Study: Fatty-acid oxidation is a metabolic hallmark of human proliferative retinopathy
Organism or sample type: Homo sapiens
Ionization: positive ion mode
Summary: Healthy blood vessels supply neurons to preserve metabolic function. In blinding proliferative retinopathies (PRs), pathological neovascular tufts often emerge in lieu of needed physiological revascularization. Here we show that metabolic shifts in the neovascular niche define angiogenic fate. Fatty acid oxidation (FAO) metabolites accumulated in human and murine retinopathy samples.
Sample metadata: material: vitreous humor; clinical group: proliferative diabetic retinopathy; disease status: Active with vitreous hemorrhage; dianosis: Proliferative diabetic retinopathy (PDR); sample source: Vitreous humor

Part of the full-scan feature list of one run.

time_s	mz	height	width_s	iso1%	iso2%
124	195.102	5.2e5	9	-	-
124	368.316	5.1e5	4	-	-
124	177.127	5.1e5	4	-	-
124	296.259	5.1e5	2	-	-
124	259.202	5.1e5	3	-	-
124	345.144	4.8e5	6	-	-
124	436.187	4.8e5	3	-	-
124	421.352	4.7e5	3	-	-
124	502.374	4.6e5	2	-	-
124	131.070	4.5e5	7	-	-
124	313.118	4.5e5	3	-	-
124	155.070	4.4e5	18	-	-
124	526.219	4.4e5	3	-	-
124	347.160	4.1e5	3	-	-
124	245.175	4.0e5	2	-	-
124	253.180	4.0e5	3	-	-
124	453.369	4.0e5	3	-	-
124	615.245	3.9e5	5	-	-
124	343.165	3.8e5	3	-	-
124	163.112	3.8e5	4	-	-
124	366.300	3.7e5	5	-	-
124	235.133	3.7e5	5	-	-
124	297.124	3.7e5	4	-	-
124	137.060	3.7e5	4	-	-
124	165.164	3.7e5	2	-	-
124	167.143	3.7e5	3	-	-
124	93.070	3.6e5	5	-	-
124	191.107	3.6e5	4	-	-
124	127.112	3.5e5	4	-	-
124	391.150	3.5e5	3	-	-
124	480.176	3.4e5	3	-	-
124	113.096	3.3e5	3	-	-
124	265.143	3.3e5	5	-	-
124	159.117	3.1e5	4	-	-
124	293.175	3.1e5	4	-	-
124	128.107	3.1e5	5	-	-
124	201.112	3.1e5	4	-	-
124	144.138	3.1e5	3	-	-
124	381.311	3.0e5	4	-	-
124	249.149	3.0e5	8	-	-
124	349.139	3.0e5	3	-	-
124	297.170	2.9e5	5	-	-
124	221.117	2.8e5	8	-	-
124	186.185	2.8e5	3	-	-
124	303.134	2.8e5	3	-	-
124	356.097	2.7e5	3	-	-
124	203.179	2.7e5	2	-	-
124	219.138	2.6e5	5	-	-
124	554.463	2.6e5	2	-	-
124	157.122	2.6e5	3	-	-
124	323.185	2.6e5	4	-	-
124	310.238	2.6e5	3	-	-
124	233.153	2.5e5	3	-	-
124	177.091	2.5e5	8	-	-
124	295.154	2.5e5	4	-	-
124	307.190	2.4e5	3	-	-
124	462.202	2.4e5	3	-	-
124	309.170	2.4e5	5	-	-
124	277.180	2.4e5	5	-	-
124	512.203	2.3e5	3	-	-
124	379.150	2.3e5	3	-	-
124	207.102	2.3e5	5	-	-
124	510.187	2.2e5	5	-	-
124	145.101	2.1e5	4	-	-
124	71.049	2.1e5	3	-	-
124	508.208	2.0e5	8	-	-
124	213.149	1.8e5	4	-	-
124	302.102	1.6e6	3	-	-
124	212.164	1.6e6	3	-	-
124	198.149	1.5e6	3	-	-
124	361.139	1.4e6	3	-	-
124	526.431	1.4e6	3	30	-
124	357.279	1.4e6	2	-	-
124	172.133	1.2e6	7	-	-
124	570.458	1.1e6	3	31	-
124	300.290	1.1e6	3	-	-
124	197.154	1.0e6	3	-	-
124	540.447	9.9e5	3	38	-
124	151.148	9.8e5	3	-	-
124	149.132	9.4e5	3	-	-
124	180.175	9.4e5	2	-	-
124	99.080	9.2e5	6	-	-
124	210.185	9.0e5	3	-	-
124	258.206	8.9e5	3	-	-
124	333.144	8.9e5	3	-	-
124	227.212	8.4e5	2	-	-
124	186.149	8.4e5	3	-	-
124	198.076	8.3e5	4	-	-
124	240.196	7.7e5	3	-	-
124	152.071	7.5e5	4	-	-
124	319.129	7.5e5	5	-	-
124	363.216	7.1e5	2	-	-
124	468.213	7.0e5	3	-	-
124	161.132	7.0e5	3	-	-
124	512.416	6.7e5	3	-	-
124	475.171	6.4e5	3	-	-
124	181.159	6.4e5	3	-	-
124	227.164	6.2e5	3	-	-
124	283.144	6.2e5	3	-	-
124	584.473	6.2e5	3	-	-
124	85.065	6.0e5	3	-	-
124	407.337	5.5e5	2	-	-
124	89.060	5.1e5	5	-	-
124	247.108	5.1e5	2	-	-
124	365.134	4.9e5	2	-	-
124	181.086	4.8e5	5	-	-
124	317.150	4.7e5	4	-	-
124	105.070	4.6e5	3	-	-
124	429.129	4.5e5	3	-	-
124	377.134	4.5e5	3	-	-
124	180.102	4.5e5	3	-	-
124	212.092	4.4e5	5	-	-
124	107.070	4.4e5	3	-	-
124	185.081	4.4e5	8	-	-
124	216.159	4.2e5	2	-	-
124	167.070	4.2e5	4	-	-
124	218.154	4.1e5	2	-	-
124	348.056	4.0e5	3	-	-
124	233.190	4.0e5	2	-	-
124	76.039	3.9e5	6	-	-
124	628.500	3.8e5	3	-	-
124	142.123	3.8e5	6	-	-
124	199.096	3.7e5	9	-	-
124	143.107	3.7e5	5	-	-
124	493.145	3.6e5	3	-	-
124	230.175	3.6e5	3	-	-
124	270.243	3.5e5	2	-	-
124	245.138	3.4e5	5	-	-
124	111.117	3.4e5	3	-	-
124	137.132	3.3e5	4	-	-
124	514.218	3.1e5	3	-	-
124	507.161	3.0e5	4	-	-
124	187.096	2.9e5	16	-	-
124	161.096	2.6e5	7	-	-
124	330.046	2.3e5	3	-	-
124	373.274	2.0e5	2	-	-
125	185.031	6.5e5	4	-	-
125	216.196	5.2e5	4	-	-
125	614.484	4.7e5	3	-	-
125	210.076	3.9e5	4	-	-
125	167.020	3.8e5	6	-	-
125	556.442	3.5e5	3	-	-
125	196.060	3.4e5	3	-	-
125	168.066	2.4e5	4	-	-
125	475.135	2.3e5	2	-	-
125	142.025	2.1e5	4	-	-
125	267.123	2.0e5	11	-	-
125	197.081	1.7e5	8	-	-
125	550.629	3.3e5	4	-	-
125	215.088	2.0e5	2	-	-
125	203.091	1.8e5	6	-	-
125	364.138	1.6e5	2	-	-
126	131.107	1.5e6	10	-	-
126	174.040	1.0e6	5	-	-
126	192.050	8.1e5	4	-	-
126	210.061	4.7e5	3	-	-
126	230.140	4.4e5	7	-	-
126	359.160	3.8e5	9	-	-
126	262.180	3.2e5	6	-	-
126	283.175	2.7e5	14	-	-
126	232.045	2.5e5	6	-	-
126	160.023	2.5e5	8	-	-
126	130.159	2.3e5	6	-	-
126	85.028	1.7e5	5	-	-
126	182.020	1.5e5	5	-	-
126	356.127	1.3e5	5	-	-
126	188.055	1.2e6	7	-	-
126	146.045	7.3e5	7	-	-
126	250.056	6.9e5	8	10	-
126	197.056	3.5e5	6	-	-
126	141.041	3.3e5	7	-	-
126	128.034	1.7e5	5	-	-
126	242.087	1.3e5	5	-	-
126	246.908	1.2e5	6	-	-
127	174.051	6.9e5	11	-	-
127	224.076	2.1e5	7	-	-
127	184.047	1.6e5	6	-	-
127	267.082	1.5e5	6	-	-
127	113.035	1.2e5	6	-	-
128	229.082	1.4e6	7	10	-
128	127.039	3.5e5	14	-	-
128	160.060	2.7e5	6	-	-
128	217.057	2.4e5	9	-	-
128	216.096	1.4e5	3	-	-
128	145.061	1.2e5	7	-	-
128	143.034	1.2e5	6	-	-
128	80.948	2.9e5	7	-	-
128	189.039	2.3e5	7	-	-
128	229.881	1.3e5	6	-	-
128	263.082	1.2e5	7	-	-
128	82.945	1.2e5	6	-	-
129	144.102	5.6e5	7	-	-
129	208.162	3.4e5	10	-	-
129	104.107	1.7e5	5	-	-
129	118.086	1.7e5	7	-	-
129	214.085	1.6e5	4	-	-
129	177.043	1.5e5	4	-	-
129	336.053	1.5e5	7	-	-
129	444.057	1.3e5	6	-	-
129	179.041	1.2e5	5	-	-
